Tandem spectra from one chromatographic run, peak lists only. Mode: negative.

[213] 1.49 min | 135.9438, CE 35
Product m/z,Int.
109.9406,100
135.9437,75

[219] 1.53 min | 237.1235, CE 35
Product m/z,Int.
54.0392,1
166.0529,2
193.1335,16
237.1238,100

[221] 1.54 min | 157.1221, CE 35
Product m/z,Int.
74.0675,2
113.0595,15
130.0401,3
134.9716,3
157.1222,100

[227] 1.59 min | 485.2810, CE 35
Product m/z,Int.
53.9184,1
53.9214,5
469.2497,1
485.2810,100

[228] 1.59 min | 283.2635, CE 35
Product m/z,Int.
283.1979,1
283.2634,100
283.3286,1

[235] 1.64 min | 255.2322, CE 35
Product m/z,Int.
255.1773,1
255.2323,100
255.2882,1

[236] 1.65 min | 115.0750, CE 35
Product m/z,Int.
69.0443,5
71.0125,23
71.0488,17
115.0751,100

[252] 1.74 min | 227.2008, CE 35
Product m/z,Int.
227.2009,100

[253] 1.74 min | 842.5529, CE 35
Product m/z,Int.
78.9576,14
124.9995,20
152.9944,10
255.2323,100
279.2318,11
303.2321,38

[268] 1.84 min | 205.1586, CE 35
Product m/z,Int.
205.1586,100
205.1989,1

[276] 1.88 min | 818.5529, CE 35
Product m/z,Int.
78.9576,18
124.9996,36
152.9944,9
163.0154,6
179.0103,6
253.2169,10
255.2323,89
279.2322,100
281.2480,10

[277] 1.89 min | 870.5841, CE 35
Product m/z,Int.
78.9576,15
124.9996,22
152.9944,12
179.0104,4
255.2326,9
259.2426,5
281.2478,8
283.2635,100
303.2324,42
305.2477,5
331.2619,4

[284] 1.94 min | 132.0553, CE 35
Product m/z,Int.
65.0133,18
73.9911,10
85.0080,8
115.9117,14
115.9193,100

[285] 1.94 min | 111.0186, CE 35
Product m/z,Int.
83.0489,24
111.0186,100

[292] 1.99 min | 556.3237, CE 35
Product m/z,Int.
78.9576,33
96.9682,7
111.9552,7
124.9995,24
152.9944,64
163.0156,4
180.0181,11
255.2322,100
409.2343,8
464.2773,4

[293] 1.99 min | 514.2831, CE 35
Product m/z,Int.
50.9057,1
67.0860,1
121.9494,1
514.2826,100

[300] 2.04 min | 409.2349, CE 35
Product m/z,Int.
78.9576,31
152.9945,100

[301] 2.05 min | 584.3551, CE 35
Product m/z,Int.
78.9576,38
96.9682,6
111.9550,6
124.9995,26
152.9944,64
163.0155,5
179.0101,6
180.0179,9
283.2634,100
437.2660,6
463.2813,4

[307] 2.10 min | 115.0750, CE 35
Product m/z,Int.
71.0125,2
71.0488,2
115.0750,100

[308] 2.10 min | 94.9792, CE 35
Product m/z,Int.
76.9686,100
94.9792,90

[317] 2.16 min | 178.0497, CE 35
Product m/z,Int.
66.9962,49
87.0072,100
107.9967,52
109.0251,50
135.0442,54

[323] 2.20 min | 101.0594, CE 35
Product m/z,Int.
50.7009,84
50.8449,88
54.5624,81
55.3649,90
62.6899,87
64.2136,80
65.7987,89
90.7934,100

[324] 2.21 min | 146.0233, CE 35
Product m/z,Int.
51.6702,48
54.5353,43
56.8282,47
58.1476,46
69.4393,47
87.0072,100
94.7394,63
102.6452,63
113.5744,52
144.3344,57

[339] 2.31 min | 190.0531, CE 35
Product m/z,Int.
84.0440,23
98.0599,25
112.0390,13
142.0495,76
144.0437,7
148.0424,100
190.0526,29

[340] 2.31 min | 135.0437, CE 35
Product m/z,Int.
63.0420,3
90.9224,5
91.0539,6
107.0487,6
135.0434,100

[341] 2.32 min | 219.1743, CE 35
Product m/z,Int.
169.9725,1
172.1779,1
219.1745,100

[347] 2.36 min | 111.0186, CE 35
Product m/z,Int.
56.0680,13
59.0733,15
83.0489,26
111.0185,100

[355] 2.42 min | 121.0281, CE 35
Product m/z,Int.
79.9560,3
93.0331,9
108.0204,3
121.0282,100

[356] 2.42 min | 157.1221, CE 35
Product m/z,Int.
57.0449,1
81.8848,2
95.0487,2
113.0593,15
130.0397,3
134.9721,2
157.1222,100

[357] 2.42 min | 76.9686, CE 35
Product m/z,Int.
59.9658,1
76.9686,100

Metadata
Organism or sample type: Mus musculus
Instrument: Thermo Q Exactive Orbitrap
Study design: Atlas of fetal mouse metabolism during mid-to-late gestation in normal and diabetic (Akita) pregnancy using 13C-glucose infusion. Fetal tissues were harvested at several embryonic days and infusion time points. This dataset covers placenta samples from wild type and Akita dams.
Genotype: wild type
Method: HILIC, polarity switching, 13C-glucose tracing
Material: placenta
This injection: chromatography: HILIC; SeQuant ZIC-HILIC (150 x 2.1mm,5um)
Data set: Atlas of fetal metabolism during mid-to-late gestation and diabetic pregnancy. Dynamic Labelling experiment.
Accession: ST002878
